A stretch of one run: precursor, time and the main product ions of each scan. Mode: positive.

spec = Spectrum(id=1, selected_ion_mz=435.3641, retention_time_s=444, moz=np.array([89.0590, 98.9542, 98.9840, 99.0313, 99.0656, 99.1085, 195.9982, 237.1268, 267.1734, 351.3125, 391.7782, 395.3018, 433.1527, 433.2878]), intensity=np.array([5, 5, 100, 5, 4, 5, 6, 4, 13, 7, 6, 6, 5, 11]))

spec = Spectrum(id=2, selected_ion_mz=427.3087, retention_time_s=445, moz=np.array([174.8991, 184.8952, 305.1701, 315.1201, 336.3309, 427.3035]), intensity=np.array([5, 4, 3, 5, 5, 100]))

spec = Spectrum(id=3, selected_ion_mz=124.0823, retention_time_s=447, moz=np.array([123.0902, 124.0369, 124.0876]), intensity=np.array([10, 10, 100]))

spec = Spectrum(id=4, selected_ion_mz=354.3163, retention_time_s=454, moz=np.array([75.0291, 77.0077, 93.0332, 97.0466, 99.0597, 117.0755, 131.0865, 313.2949, 331.2366, 331.3023, 332.3005, 349.3142, 352.2788, 354.3163]), intensity=np.array([10, 7, 7, 7, 12, 19, 14, 24, 7, 100, 20, 24, 7, 49]))

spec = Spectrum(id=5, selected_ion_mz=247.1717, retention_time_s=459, moz=np.array([124.0878, 125.0924, 148.0826, 186.1339, 189.1223, 206.1375, 212.1454, 231.1228]), intensity=np.array([100, 9, 8, 11, 7, 11, 5, 5]))

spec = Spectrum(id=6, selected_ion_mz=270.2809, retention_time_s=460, moz=np.array([85.1011, 99.1162, 254.2464, 270.2808]), intensity=np.array([5, 5, 4, 100]))

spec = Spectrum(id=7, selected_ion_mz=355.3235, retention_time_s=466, moz=np.array([75.0242, 77.0043, 77.0255, 95.0182, 99.0625, 117.0762, 130.0813, 149.1025, 236.1309, 295.2813, 313.2633, 313.2908, 331.3018, 332.3081]), intensity=np.array([16, 9, 9, 19, 22, 10, 9, 12, 9, 16, 10, 17, 100, 21]))

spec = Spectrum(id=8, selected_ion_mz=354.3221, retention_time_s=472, moz=np.array([95.0859, 111.0677, 113.0767, 131.0889, 303.2906, 313.2914, 314.3023, 331.3033, 332.2983, 333.3062, 349.3184, 352.2525, 352.7488, 354.3188]), intensity=np.array([7, 6, 10, 16, 6, 30, 9, 100, 10, 6, 12, 7, 7, 63]))

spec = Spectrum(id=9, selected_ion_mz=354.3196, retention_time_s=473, moz=np.array([75.0251, 77.0076, 79.0047, 101.0434, 117.0753, 147.0804, 167.1180, 185.1250, 291.1297, 295.2808, 313.2919, 331.3030, 332.3015, 354.3192]), intensity=np.array([5, 5, 5, 9, 7, 7, 6, 6, 6, 20, 33, 100, 21, 54]))

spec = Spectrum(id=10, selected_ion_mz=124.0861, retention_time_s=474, moz=np.array([123.0940, 123.5567, 124.0463, 124.0871]), intensity=np.array([10, 11, 14, 100]))

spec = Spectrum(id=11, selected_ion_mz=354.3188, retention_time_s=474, moz=np.array([75.0219, 85.0982, 97.0699, 99.0652, 103.0588, 131.0884, 195.2131, 313.2687, 315.3037, 331.3026, 332.3057, 349.3525, 350.3194, 354.3181]), intensity=np.array([14, 12, 11, 9, 9, 8, 10, 10, 13, 100, 29, 9, 11, 68]))

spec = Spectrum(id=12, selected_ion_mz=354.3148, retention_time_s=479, moz=np.array([93.0387, 102.0449, 113.0807, 117.0740, 123.1170, 131.0888, 142.0762, 172.0874, 313.2925, 331.3031, 332.2802, 332.3098, 350.3283, 354.3169]), intensity=np.array([6, 5, 4, 8, 4, 6, 5, 5, 15, 100, 5, 18, 5, 47]))

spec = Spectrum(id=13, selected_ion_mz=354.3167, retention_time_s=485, moz=np.array([77.0051, 95.0164, 113.0812, 117.0741, 120.0483, 135.0870, 145.1107, 174.1263, 251.2739, 313.2964, 331.3006, 332.3087, 349.3115, 354.3185]), intensity=np.array([16, 10, 10, 17, 9, 9, 8, 8, 7, 26, 71, 19, 11, 100]))

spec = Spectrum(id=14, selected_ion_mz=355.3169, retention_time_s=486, moz=np.array([75.0278, 77.0063, 111.1169, 113.0853, 117.0743, 121.0663, 125.0785, 131.0900, 132.0741, 147.0824, 162.0974, 295.2846, 331.3043, 332.2892]), intensity=np.array([10, 19, 9, 13, 23, 9, 10, 19, 11, 30, 10, 17, 100, 9]))

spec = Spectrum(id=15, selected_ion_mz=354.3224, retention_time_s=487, moz=np.array([75.0255, 81.0703, 117.0754, 127.0946, 225.2117, 267.2487, 282.3372, 295.2862, 313.2922, 314.3088, 331.3039, 332.3076, 349.3122, 354.3202]), intensity=np.array([9, 10, 17, 9, 8, 12, 11, 17, 31, 8, 100, 23, 20, 35]))

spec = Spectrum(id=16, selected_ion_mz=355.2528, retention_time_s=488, moz=np.array([85.0471, 95.0868, 97.1038, 98.0534, 127.0953, 129.0778, 131.0873, 159.1262, 313.2883, 331.3036, 331.7527, 332.3055, 333.2612, 340.8311]), intensity=np.array([8, 9, 8, 11, 10, 17, 13, 8, 33, 100, 11, 30, 8, 17]))

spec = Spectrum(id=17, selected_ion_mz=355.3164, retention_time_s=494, moz=np.array([89.0417, 95.0159, 96.0155, 113.0781, 131.0885, 145.1059, 147.0850, 151.0698, 313.2899, 315.2606, 331.2395, 331.3029, 332.3117, 349.3070]), intensity=np.array([11, 12, 8, 8, 18, 10, 17, 8, 30, 8, 8, 100, 34, 14]))

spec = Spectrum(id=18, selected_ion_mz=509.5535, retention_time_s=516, moz=np.array([89.0625, 95.0885, 117.0936, 131.0353, 131.0477, 157.1194, 175.1340, 256.2675, 283.2614, 284.2992, 326.3428, 367.2634, 369.0437, 509.5473]), intensity=np.array([7, 8, 23, 7, 7, 7, 13, 13, 8, 10, 10, 8, 7, 100]))

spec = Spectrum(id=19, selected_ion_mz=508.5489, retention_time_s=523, moz=np.array([129.9570, 198.8017, 256.2644, 272.2033, 282.2763, 283.2681, 284.2986, 306.9758, 352.3546, 380.3977, 446.3581, 467.2050, 477.2822, 508.5458]), intensity=np.array([3, 4, 9, 3, 3, 5, 16, 5, 3, 3, 3, 3, 3, 100]))

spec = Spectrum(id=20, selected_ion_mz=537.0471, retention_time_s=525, moz=np.array([115.0771, 117.0884, 175.1340, 203.1290, 215.1526, 248.9867, 281.2958, 282.2815, 283.2824, 284.8174, 285.2565, 298.2811, 299.2973, 300.3109]), intensity=np.array([11, 11, 16, 10, 11, 10, 15, 100, 17, 11, 13, 10, 16, 23]))

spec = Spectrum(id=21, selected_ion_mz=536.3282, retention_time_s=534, moz=np.array([87.0449, 129.0584, 158.0491, 175.1330, 195.8157, 253.0388, 269.9785, 282.2801, 283.2800, 309.1060, 365.1786, 366.1674, 421.2333, 534.4888]), intensity=np.array([11, 11, 11, 9, 13, 10, 12, 100, 11, 23, 14, 11, 30, 10]))

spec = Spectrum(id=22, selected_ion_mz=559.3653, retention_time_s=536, moz=np.array([81.0314, 87.0482, 99.0804, 103.0393, 109.0892, 117.0927, 223.0689, 234.1841, 244.1793, 282.2717, 297.1653, 343.0663, 380.2541, 518.2364]), intensity=np.array([89, 55, 34, 35, 52, 100, 35, 33, 46, 87, 40, 33, 38, 38]))

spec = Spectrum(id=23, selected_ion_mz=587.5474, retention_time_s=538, moz=np.array([116.0784, 137.0498, 245.9404, 296.1975, 298.1799, 371.9628, 380.3998, 432.0059, 543.3495, 558.0071, 559.0170, 584.2629, 586.0468, 587.5467]), intensity=np.array([7, 7, 7, 7, 12, 6, 10, 9, 7, 14, 11, 11, 39, 100]))

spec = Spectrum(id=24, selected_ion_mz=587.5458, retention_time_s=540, moz=np.array([87.0419, 185.1323, 206.1379, 228.9133, 246.9205, 267.9399, 380.8984, 482.9309, 497.4530, 499.0427, 532.2430, 558.0146, 585.5996, 587.5487]), intensity=np.array([3, 4, 4, 3, 5, 3, 5, 4, 4, 3, 3, 15, 4, 100]))

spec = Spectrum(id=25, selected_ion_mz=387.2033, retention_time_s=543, moz=np.array([108.0914, 117.0902, 156.1445, 165.0284, 167.0424, 168.0548, 181.0126, 283.1560, 321.2527, 341.1943, 342.2153, 349.1752, 385.2581]), intensity=np.array([23, 24, 19, 18, 19, 22, 24, 21, 21, 17, 25, 17, 100]))

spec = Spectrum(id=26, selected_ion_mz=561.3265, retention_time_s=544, moz=np.array([281.2936, 282.2809, 299.3086, 309.3274, 310.3123, 311.3128, 327.3385, 395.1420, 515.3221, 559.3852, 559.5272, 561.3197]), intensity=np.array([14, 82, 13, 15, 100, 8, 12, 2, 2, 28, 5, 15]))

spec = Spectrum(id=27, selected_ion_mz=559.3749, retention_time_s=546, moz=np.array([87.0436, 115.0747, 124.0839, 128.0603, 190.9000, 207.0842, 282.2821, 304.3029, 310.3148, 359.8576, 411.2843, 536.8672, 545.3607, 559.3811]), intensity=np.array([36, 8, 10, 6, 15, 7, 12, 8, 14, 7, 7, 9, 9, 100]))

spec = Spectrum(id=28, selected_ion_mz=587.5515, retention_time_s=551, moz=np.array([117.0884, 152.0692, 175.1312, 201.1645, 243.9351, 252.9893, 283.2572, 287.1234, 287.9392, 326.3399, 558.0091, 575.4081, 586.0494, 587.5503]), intensity=np.array([3, 4, 8, 3, 3, 3, 3, 3, 4, 4, 11, 4, 9, 100]))

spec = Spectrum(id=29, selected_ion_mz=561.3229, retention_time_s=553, moz=np.array([126.0850, 160.1441, 203.1849, 281.2984, 282.2808, 283.2846, 299.3054, 309.3262, 310.3105, 311.3160, 327.3358, 559.3788, 559.5398, 561.3243]), intensity=np.array([3, 3, 3, 13, 100, 4, 14, 15, 88, 4, 17, 26, 5, 20]))

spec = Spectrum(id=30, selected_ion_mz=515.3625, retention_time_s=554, moz=np.array([98.9813, 137.9853, 152.1515, 228.2294, 256.2646, 313.1644, 316.2558, 391.2964, 439.3681, 469.3527, 512.3857, 512.4984, 513.3281, 513.5040]), intensity=np.array([41, 52, 48, 45, 55, 43, 50, 41, 47, 47, 48, 52, 100, 40]))

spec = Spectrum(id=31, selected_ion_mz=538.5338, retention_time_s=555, moz=np.array([87.0437, 156.1059, 164.1454, 177.1240, 200.0948, 203.1349, 257.2704, 266.2190, 281.2935, 282.2815, 283.2769, 299.3019, 311.2890, 460.9250]), intensity=np.array([5, 5, 8, 5, 5, 5, 5, 5, 16, 100, 6, 25, 8, 5]))

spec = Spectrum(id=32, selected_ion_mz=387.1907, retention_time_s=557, moz=np.array([89.0623, 98.1123, 109.1025, 121.1018, 149.0625, 225.0457, 275.2695, 295.1908, 299.0557, 314.2165, 317.1217, 385.2233, 385.2571, 385.3573]), intensity=np.array([44, 23, 23, 28, 26, 61, 22, 23, 17, 26, 21, 41, 100, 30]))

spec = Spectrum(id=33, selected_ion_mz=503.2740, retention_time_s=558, moz=np.array([91.0551, 95.0838, 175.9549, 291.2223, 319.2174, 411.2803, 447.2793, 455.4415, 457.2786, 467.7107, 501.2896, 501.3284, 501.3767, 503.2795]), intensity=np.array([4, 4, 5, 9, 5, 4, 4, 5, 13, 4, 4, 22, 5, 100]))

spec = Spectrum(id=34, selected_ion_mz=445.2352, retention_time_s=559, moz=np.array([109.0644, 165.0859, 171.0815, 245.2358, 275.2386, 335.0450, 343.9884, 384.1265, 384.7419, 399.2357, 400.2362, 443.2518, 443.3311, 445.2418]), intensity=np.array([5, 5, 5, 5, 5, 7, 6, 6, 6, 7, 7, 6, 34, 100]))

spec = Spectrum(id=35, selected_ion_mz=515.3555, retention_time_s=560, moz=np.array([190.9109, 200.9505, 256.2710, 274.0052, 329.1409, 427.2605, 469.3163, 496.3875, 512.4105, 512.5204, 513.3529, 513.4137, 513.4838, 515.3537]), intensity=np.array([8, 6, 8, 7, 5, 7, 6, 7, 6, 12, 8, 12, 6, 100]))

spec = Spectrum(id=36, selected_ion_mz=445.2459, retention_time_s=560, moz=np.array([101.0954, 118.0863, 167.0317, 227.0687, 290.0099, 293.0885, 344.2515, 366.1544, 400.1395, 439.2898, 443.3306, 445.2418]), intensity=np.array([7, 7, 8, 9, 10, 11, 11, 13, 6, 6, 36, 100]))

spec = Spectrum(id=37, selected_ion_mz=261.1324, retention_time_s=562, moz=np.array([176.0135, 183.0457, 220.8641, 232.1307, 243.1512, 261.1346]), intensity=np.array([7, 7, 5, 7, 6, 100]))

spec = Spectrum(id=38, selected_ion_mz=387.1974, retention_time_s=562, moz=np.array([122.0437, 178.8855, 185.1446, 205.1895, 269.1450, 299.0641, 301.0479, 329.1656, 338.3486, 341.1933, 384.3365, 385.2145, 385.2620, 385.3247]), intensity=np.array([25, 17, 26, 15, 21, 30, 25, 17, 15, 80, 18, 14, 100, 19]))

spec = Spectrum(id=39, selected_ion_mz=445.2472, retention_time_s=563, moz=np.array([102.0113, 150.0438, 206.1651, 235.2467, 341.1917, 342.1939, 343.2170, 371.2515, 399.2384, 431.1019, 443.1944, 443.2969, 443.3372, 445.2417]), intensity=np.array([12, 8, 7, 6, 5, 8, 6, 9, 9, 5, 5, 22, 55, 100]))

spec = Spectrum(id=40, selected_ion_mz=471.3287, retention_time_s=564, moz=np.array([80.9491, 95.0493, 135.1164, 167.1814, 284.8125, 293.2570, 423.3328, 428.9678, 445.0930, 451.2091, 468.4682, 469.3253, 469.4581, 471.3291]), intensity=np.array([5, 4, 5, 7, 6, 5, 4, 5, 7, 5, 6, 4, 6, 100]))

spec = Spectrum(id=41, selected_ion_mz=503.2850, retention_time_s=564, moz=np.array([140.0456, 168.0762, 186.1100, 215.1833, 242.9792, 248.0765, 287.9536, 290.2606, 304.1904, 457.2865, 459.5232, 501.3012, 501.3408, 503.2811]), intensity=np.array([9, 8, 8, 12, 8, 9, 8, 8, 8, 16, 8, 13, 8, 100]))

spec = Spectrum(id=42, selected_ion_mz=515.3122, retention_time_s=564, moz=np.array([109.0408, 149.1004, 190.9050, 273.1799, 289.8456, 306.8403, 427.2590, 469.3265, 473.2698, 505.3735, 511.2831, 512.3886, 512.4893, 513.3591]), intensity=np.array([50, 58, 100, 62, 81, 58, 46, 46, 52, 73, 56, 67, 92, 77]))

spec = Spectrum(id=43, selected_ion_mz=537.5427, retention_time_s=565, moz=np.array([87.0422, 225.0353, 281.3040, 282.2799, 283.0542, 283.2797, 283.3091, 299.0692, 299.3073, 311.3209, 371.1110, 475.3001, 520.2214, 535.5574]), intensity=np.array([14, 9, 21, 100, 11, 38, 10, 21, 44, 11, 13, 10, 10, 11]))

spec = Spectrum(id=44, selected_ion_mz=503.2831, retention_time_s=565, moz=np.array([151.1179, 184.0476, 233.1746, 305.2936, 351.3065, 375.2275, 450.7811, 457.2757, 458.2984, 478.3969, 485.4714, 501.2957, 501.3549, 503.2823]), intensity=np.array([11, 9, 7, 7, 6, 8, 9, 16, 12, 7, 7, 11, 19, 100]))

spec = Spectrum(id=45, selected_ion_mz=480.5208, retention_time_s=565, moz=np.array([87.0455, 213.1220, 219.0099, 220.1858, 240.2318, 261.1649, 314.0865, 433.8584, 435.3676, 436.3690, 454.3065, 465.3832, 478.2946, 478.4480]), intensity=np.array([100, 55, 57, 40, 43, 42, 60, 55, 45, 42, 40, 45, 40, 53]))

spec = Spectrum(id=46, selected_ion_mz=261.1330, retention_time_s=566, moz=np.array([133.0574, 146.0608, 173.0839, 198.2050, 231.0255, 261.1308]), intensity=np.array([5, 9, 6, 6, 7, 100]))

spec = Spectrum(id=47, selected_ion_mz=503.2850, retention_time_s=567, moz=np.array([239.9925, 352.2079, 365.2726, 371.2398, 399.2359, 409.0870, 457.2809, 468.3098, 478.3980, 484.5590, 501.3012, 501.3376, 501.3845, 503.2840]), intensity=np.array([4, 5, 5, 6, 4, 7, 5, 7, 8, 6, 6, 11, 11, 100]))

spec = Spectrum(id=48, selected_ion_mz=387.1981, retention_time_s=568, moz=np.array([98.1041, 113.0943, 139.0767, 252.9953, 267.9999, 339.3418, 354.1750, 360.1734, 369.4028, 371.2183, 385.2146, 385.2555, 385.3388, 387.2003]), intensity=np.array([8, 6, 5, 6, 7, 12, 8, 6, 8, 13, 7, 34, 11, 100]))

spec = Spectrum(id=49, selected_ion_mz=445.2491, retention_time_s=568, moz=np.array([135.0766, 139.1131, 159.1169, 205.9557, 277.0653, 345.1964, 350.3484, 365.0741, 383.2843, 399.2242, 402.9750, 442.9605, 443.2985, 443.3367]), intensity=np.array([15, 18, 15, 11, 10, 10, 22, 15, 13, 22, 11, 13, 67, 100]))

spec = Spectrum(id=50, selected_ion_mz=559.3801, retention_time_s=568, moz=np.array([87.0451, 129.0797, 284.2988, 310.3148, 369.2191, 473.2636, 484.4712, 499.3264, 509.3288, 515.3149, 516.3049, 556.5410, 557.2524, 559.3804]), intensity=np.array([5, 6, 7, 5, 7, 6, 5, 7, 6, 9, 6, 11, 6, 100]))

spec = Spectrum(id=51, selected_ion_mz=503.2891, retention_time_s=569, moz=np.array([111.9651, 115.0713, 164.0473, 165.9250, 185.0856, 295.1373, 415.2346, 439.3361, 455.1693, 500.3506, 500.5289, 501.3372, 501.5412, 503.2843]), intensity=np.array([6, 7, 11, 5, 9, 5, 14, 5, 5, 11, 5, 14, 6, 100]))

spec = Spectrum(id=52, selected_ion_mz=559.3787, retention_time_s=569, moz=np.array([87.0457, 113.0729, 187.0632, 205.1423, 311.3013, 315.0861, 391.2026, 399.2162, 457.2790, 485.1297, 513.3572, 515.3361, 556.3590, 559.3826]), intensity=np.array([16, 10, 12, 12, 9, 9, 8, 10, 16, 10, 9, 15, 12, 100]))

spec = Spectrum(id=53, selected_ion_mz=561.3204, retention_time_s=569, moz=np.array([180.8775, 264.1814, 282.2798, 299.3142, 310.3114, 311.3001, 344.2902, 393.2705, 457.2743, 516.3134, 558.8116, 559.3834, 559.5236, 561.3283]), intensity=np.array([7, 5, 36, 6, 43, 8, 6, 6, 8, 9, 5, 100, 10, 67]))

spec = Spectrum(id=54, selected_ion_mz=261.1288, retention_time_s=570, moz=np.array([119.0917, 187.1376, 228.1275, 243.0855, 261.1314]), intensity=np.array([11, 9, 11, 5, 100]))

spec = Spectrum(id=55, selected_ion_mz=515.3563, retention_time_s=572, moz=np.array([149.0432, 256.2661, 284.1881, 309.2926, 327.1879, 358.7980, 363.1753, 389.1414, 389.7593, 393.3263, 512.4974, 513.3561, 513.5582, 515.3516]), intensity=np.array([9, 16, 7, 6, 7, 6, 8, 6, 9, 6, 9, 9, 5, 100]))

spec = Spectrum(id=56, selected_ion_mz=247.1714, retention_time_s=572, moz=np.array([80.9506, 103.0169, 124.0881, 125.0881, 148.0845, 149.0969, 165.1119, 207.1204]), intensity=np.array([11, 7, 100, 18, 4, 5, 9, 6]))

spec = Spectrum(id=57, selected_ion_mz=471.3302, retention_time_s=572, moz=np.array([136.1200, 152.0358, 399.2152, 411.1985, 427.2567, 429.3473, 468.2755, 468.4069, 469.2104, 469.2598, 469.3273, 469.5062, 471.3318]), intensity=np.array([5, 11, 5, 5, 6, 8, 4, 9, 4, 6, 7, 5, 100]))

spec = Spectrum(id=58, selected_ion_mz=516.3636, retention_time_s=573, moz=np.array([81.0691, 168.9221, 214.9810, 251.0880, 283.0293, 307.1761, 312.1606, 379.2494, 431.4745, 470.3202, 477.1861, 513.7387, 514.5331, 516.3632]), intensity=np.array([30, 17, 23, 17, 19, 25, 29, 17, 17, 17, 28, 23, 27, 100]))

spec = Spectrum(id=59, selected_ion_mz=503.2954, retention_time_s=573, moz=np.array([114.0987, 147.0932, 163.1413, 304.0861, 337.0018, 400.7866, 415.2226, 427.9140, 430.2321, 457.2698, 458.2752, 477.3819, 501.3424, 501.4609]), intensity=np.array([37, 30, 38, 29, 22, 49, 29, 25, 28, 37, 45, 21, 100, 34]))

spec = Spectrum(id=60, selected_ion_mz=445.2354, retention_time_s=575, moz=np.array([84.0233, 167.0987, 213.1595, 319.1893, 328.0479, 341.2029, 353.2235, 399.2297, 404.9895, 425.0680, 443.0085, 443.2897, 443.3337, 445.2390]), intensity=np.array([7, 3, 3, 3, 4, 4, 3, 7, 3, 3, 3, 11, 53, 100]))

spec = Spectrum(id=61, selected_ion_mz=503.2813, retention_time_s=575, moz=np.array([87.0565, 107.0886, 121.0162, 136.1201, 165.0645, 215.1069, 261.1814, 319.1217, 445.1915, 457.2760, 500.1122, 501.3398, 501.3792, 503.2858]), intensity=np.array([7, 12, 6, 5, 4, 5, 7, 6, 5, 16, 8, 19, 14, 100]))

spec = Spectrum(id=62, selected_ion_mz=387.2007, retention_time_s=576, moz=np.array([149.0237, 164.1538, 184.8524, 223.1612, 245.1517, 339.3495, 341.1967, 369.3989, 371.2323, 385.1979, 385.2585, 385.2868, 387.1956]), intensity=np.array([5, 6, 4, 5, 6, 12, 12, 5, 7, 5, 29, 26, 100]))

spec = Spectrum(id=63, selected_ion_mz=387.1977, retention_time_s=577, moz=np.array([137.0968, 175.0973, 202.1049, 283.1486, 341.1935, 385.2124, 385.2581, 385.2924, 385.3533, 387.2001]), intensity=np.array([6, 7, 6, 4, 21, 4, 54, 17, 6, 100]))

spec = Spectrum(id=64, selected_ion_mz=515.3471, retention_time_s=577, moz=np.array([98.9869, 149.1311, 190.9013, 284.8094, 285.0174, 308.8202, 427.2686, 446.9954, 447.3013, 469.3177, 513.3283, 513.4930, 515.3529]), intensity=np.array([3, 4, 4, 3, 4, 4, 3, 6, 4, 3, 7, 6, 100]))

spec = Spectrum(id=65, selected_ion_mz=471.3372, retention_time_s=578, moz=np.array([175.1303, 177.1228, 186.9423, 211.1100, 217.1947, 280.1979, 285.2540, 352.2485, 422.4470, 423.3432, 469.3194, 471.3334]), intensity=np.array([18, 9, 11, 8, 5, 15, 10, 6, 8, 10, 5, 100]))

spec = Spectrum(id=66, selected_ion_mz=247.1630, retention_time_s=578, moz=np.array([88.0731, 124.0894, 125.0868, 148.0716, 148.0902, 149.0911, 150.0898, 165.1190, 189.1132, 206.1431, 218.1346, 247.1661]), intensity=np.array([9, 100, 9, 6, 8, 5, 8, 13, 8, 6, 5, 28]))

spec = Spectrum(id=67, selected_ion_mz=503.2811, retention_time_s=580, moz=np.array([89.0584, 101.0655, 175.1333, 311.3201, 344.3008, 400.2441, 421.1989, 426.2810, 449.3239, 457.2838, 497.9151, 501.3441, 503.2840]), intensity=np.array([6, 9, 5, 8, 6, 8, 5, 4, 5, 11, 4, 24, 100]))

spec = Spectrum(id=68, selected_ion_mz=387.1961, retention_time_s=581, moz=np.array([82.9443, 87.0433, 163.0792, 200.8326, 268.8205, 287.1242, 339.3497, 341.1939, 342.3729, 385.1646, 385.2573, 385.2940, 385.3638, 387.2008]), intensity=np.array([8, 4, 5, 6, 4, 5, 8, 15, 5, 6, 43, 21, 5, 100]))

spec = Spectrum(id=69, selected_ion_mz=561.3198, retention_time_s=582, moz=np.array([124.0963, 185.0768, 282.2785, 310.3075, 347.2039, 377.1649, 516.3289, 558.3611, 558.4295, 559.3011, 559.3775, 559.4612, 559.5139, 561.3261]), intensity=np.array([5, 5, 22, 23, 5, 8, 9, 7, 6, 8, 100, 5, 16, 96]))

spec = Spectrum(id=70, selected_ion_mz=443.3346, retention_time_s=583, moz=np.array([80.9512, 87.0424, 121.1032, 140.0452, 146.0951, 254.1056, 299.1487, 325.2426, 399.2416, 400.2319, 440.4971, 441.2400, 441.2963, 443.3305]), intensity=np.array([35, 30, 31, 18, 24, 18, 18, 19, 43, 21, 18, 42, 36, 100]))

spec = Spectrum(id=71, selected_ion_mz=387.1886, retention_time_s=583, moz=np.array([89.0604, 99.0799, 184.0528, 231.1611, 283.2656, 341.2006, 385.2586, 385.3130]), intensity=np.array([46, 28, 20, 22, 27, 100, 99, 39]))

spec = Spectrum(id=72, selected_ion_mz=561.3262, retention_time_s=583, moz=np.array([242.0717, 262.1657, 281.2939, 282.2744, 309.3332, 310.3088, 325.3196, 515.3371, 521.3872, 559.3193, 559.3817, 559.5143, 559.7947, 561.3250]), intensity=np.array([7, 5, 11, 25, 5, 22, 5, 5, 7, 14, 100, 22, 6, 97]))

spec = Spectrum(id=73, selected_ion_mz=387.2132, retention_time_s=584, moz=np.array([80.9478, 123.1201, 178.1177, 198.2266, 216.1234, 223.0621, 295.1807, 339.2914, 341.1981, 341.3533, 345.2206, 385.2102, 385.2679, 385.2932]), intensity=np.array([26, 21, 27, 23, 41, 24, 20, 31, 82, 19, 26, 19, 100, 70]))

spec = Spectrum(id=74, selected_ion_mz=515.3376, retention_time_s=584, moz=np.array([113.0604, 140.0664, 185.1164, 190.8792, 253.1449, 255.1699, 268.8502, 273.2382, 283.2668, 290.3023, 318.8038, 396.2760, 457.3420, 513.5052]), intensity=np.array([48, 63, 59, 67, 50, 85, 76, 78, 100, 65, 72, 59, 59, 96]))

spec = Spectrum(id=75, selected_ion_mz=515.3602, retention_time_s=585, moz=np.array([257.2672, 276.1799, 277.2533, 290.8339, 449.0165, 458.2032, 467.3555, 469.3182, 506.3457, 512.3980, 512.5051, 513.4084, 513.5004, 515.3557]), intensity=np.array([4, 5, 5, 5, 5, 5, 6, 6, 5, 7, 7, 4, 5, 100]))

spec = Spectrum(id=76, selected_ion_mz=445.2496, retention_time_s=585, moz=np.array([146.9053, 147.0535, 209.0329, 278.1916, 397.2656, 399.1770, 399.2296, 400.2386, 410.2717, 417.2381, 443.2922, 443.3313, 443.4494]), intensity=np.array([22, 17, 14, 14, 16, 17, 50, 12, 14, 15, 100, 93, 15]))

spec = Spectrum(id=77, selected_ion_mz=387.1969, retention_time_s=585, moz=np.array([97.1061, 123.1161, 169.0644, 263.9332, 327.2144, 341.1977, 342.2007, 362.4224, 371.2273, 385.1735, 385.2566, 385.2984, 387.1994]), intensity=np.array([11, 5, 6, 9, 6, 27, 6, 13, 7, 6, 25, 12, 100]))

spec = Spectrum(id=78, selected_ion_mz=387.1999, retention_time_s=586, moz=np.array([127.0417, 131.0730, 304.9834, 330.1712, 338.3825, 339.3457, 340.3504, 341.1872, 344.9793, 371.2141, 385.1642, 385.2514, 385.3050, 387.1981]), intensity=np.array([4, 6, 5, 4, 5, 6, 4, 13, 4, 4, 4, 38, 8, 100]))

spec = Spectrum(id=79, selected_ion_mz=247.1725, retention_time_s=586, moz=np.array([80.9486, 83.0630, 86.1018, 124.0879, 125.0918, 148.0890, 165.1192, 166.1106, 176.0502, 206.0753, 206.1383]), intensity=np.array([7, 4, 4, 100, 10, 17, 4, 7, 3, 3, 7]))

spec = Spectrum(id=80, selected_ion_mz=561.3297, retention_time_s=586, moz=np.array([90.9747, 158.9596, 175.1506, 181.1146, 281.3011, 282.2809, 310.3122, 457.2722, 515.3264, 558.6014, 559.2892, 559.3851, 559.5187, 561.3264]), intensity=np.array([6, 6, 6, 7, 8, 11, 25, 6, 20, 6, 10, 93, 29, 100]))

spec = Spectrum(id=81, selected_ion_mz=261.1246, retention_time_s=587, moz=np.array([168.0661, 177.0743, 178.0427, 220.8708, 244.1183]), intensity=np.array([49, 100, 53, 47, 47]))

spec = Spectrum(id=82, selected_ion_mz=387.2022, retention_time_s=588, moz=np.array([120.0820, 207.0300, 222.9689, 225.2610, 267.0055, 267.1891, 341.1935, 342.1996, 343.1898, 368.0454, 369.8078, 385.2598, 385.3501, 387.1976]), intensity=np.array([8, 7, 8, 5, 11, 11, 24, 9, 7, 6, 5, 62, 6, 100]))

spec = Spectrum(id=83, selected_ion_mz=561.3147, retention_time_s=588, moz=np.array([246.0917, 270.1034, 282.2805, 299.3142, 302.0917, 303.1155, 310.3151, 323.2375, 363.3340, 395.1564, 515.3201, 559.3801, 559.5177, 561.3226]), intensity=np.array([5, 7, 39, 7, 7, 5, 6, 6, 5, 7, 18, 100, 15, 81]))

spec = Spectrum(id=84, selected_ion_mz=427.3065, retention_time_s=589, moz=np.array([121.0258, 137.0093, 221.2251, 259.0908, 293.1332, 379.6865, 410.1056, 425.2587, 425.2954, 427.3018]), intensity=np.array([7, 12, 6, 6, 6, 6, 11, 10, 7, 100]))

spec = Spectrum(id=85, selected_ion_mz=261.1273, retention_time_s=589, moz=np.array([124.0845, 216.1271, 221.0893, 231.0343]), intensity=np.array([67, 100, 58, 56]))

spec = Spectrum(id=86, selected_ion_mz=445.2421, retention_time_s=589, moz=np.array([132.1050, 188.7991, 230.1923, 277.1345, 315.1269, 345.2812, 399.2340, 401.2404, 441.4625, 443.1375, 443.2957, 443.3406, 445.2436]), intensity=np.array([6, 6, 6, 4, 4, 3, 7, 7, 5, 4, 16, 33, 100]))

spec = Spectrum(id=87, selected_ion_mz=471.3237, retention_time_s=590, moz=np.array([221.1374, 229.2117, 271.2406, 290.9657, 355.1526, 382.3266, 423.3220, 425.2869, 453.3327, 469.1896, 469.2448, 469.2766, 469.3424, 471.3260]), intensity=np.array([6, 8, 6, 5, 7, 6, 5, 6, 6, 6, 7, 11, 9, 100]))

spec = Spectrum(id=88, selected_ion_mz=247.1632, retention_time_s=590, moz=np.array([80.9483, 83.0835, 124.0879, 125.0946, 148.0896, 149.0946, 189.1187, 206.1419, 231.1188, 247.1667]), intensity=np.array([2, 6, 100, 8, 13, 4, 4, 3, 3, 47]))

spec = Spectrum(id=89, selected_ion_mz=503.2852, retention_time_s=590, moz=np.array([155.0129, 176.0718, 311.2904, 352.9858, 362.9041, 418.1658, 430.3003, 437.2335, 445.2546, 458.2902, 459.2772, 501.3430, 501.3821, 503.2823]), intensity=np.array([5, 5, 5, 5, 5, 6, 4, 5, 6, 6, 6, 8, 10, 100]))

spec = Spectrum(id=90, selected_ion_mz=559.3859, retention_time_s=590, moz=np.array([120.0532, 137.1313, 145.1109, 145.9955, 250.9971, 266.2190, 340.9781, 355.2095, 393.1864, 416.0240, 505.1764, 556.3644, 557.3577, 559.3846]), intensity=np.array([8, 10, 12, 8, 10, 10, 8, 8, 10, 18, 11, 10, 20, 100]))

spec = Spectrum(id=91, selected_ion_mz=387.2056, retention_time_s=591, moz=np.array([216.9205, 218.0915, 218.9951, 252.2775, 262.2257, 323.9121, 329.2047, 339.3421, 341.1939, 342.1995, 384.0957, 385.1502, 385.2510]), intensity=np.array([25, 19, 26, 17, 15, 17, 24, 14, 23, 19, 22, 19, 100]))

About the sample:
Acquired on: maXis
Study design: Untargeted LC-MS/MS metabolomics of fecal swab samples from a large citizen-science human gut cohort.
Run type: blank
Dataset: AmericanGut3K dataset
Accession: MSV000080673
